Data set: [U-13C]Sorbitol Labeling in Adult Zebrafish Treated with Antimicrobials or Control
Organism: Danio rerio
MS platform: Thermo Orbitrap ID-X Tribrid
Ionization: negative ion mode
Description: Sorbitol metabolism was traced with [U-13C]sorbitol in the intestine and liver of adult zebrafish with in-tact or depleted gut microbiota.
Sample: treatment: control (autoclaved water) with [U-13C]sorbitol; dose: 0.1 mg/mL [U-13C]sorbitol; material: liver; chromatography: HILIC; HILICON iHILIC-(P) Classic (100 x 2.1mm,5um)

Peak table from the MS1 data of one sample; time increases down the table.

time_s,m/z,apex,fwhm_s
1014,174.952,2.0e4,7
1014,119.032,4.7e3,3
1015,78.959,3.0e4,5
1015,111.020,3.2e3,18
1016,120.038,1.9e4,9
1016,147.030,3.6e3,2
1017,173.424,2.8e3,5
1018,121.031,7.0e3,10
1019,116.036,2.7e3,18
1019,248.975,3.7e3,10
1020,174.952,1.4e4,5
1020,141.020,9.6e3,27
1021,113.989,2.6e3,13
1022,125.900,4.2e4,6
1022,121.031,5.7e3,5
1023,99.007,5.0e3,2
1023,174.945,2.7e3,4
1023,149.945,2.7e3,5
1023,112.051,9.9e3,82
1023,99.020,2.7e3,7
1025,78.959,2.6e4,3
1025,174.952,1.4e4,6
1025,127.016,3.3e3,5
1025,173.423,3.1e3,19
1026,115.040,3.7e3,6
1026,82.041,2.8e3,5
1027,73.029,2.9e4,275
1027,120.038,1.9e4,12
1028,78.959,2.9e4,4
1029,141.020,8.3e3,22
1029,151.043,2.8e3,4
1031,125.900,3.9e4,10
1032,94.981,4.0e4,2
1032,120.038,1.8e4,10
1032,130.060,2.6e3,10
1033,174.952,1.3e4,8
1034,121.031,7.3e3,6
1036,78.959,2.9e4,7
1036,130.060,2.8e3,4
1036,121.031,7.1e3,5
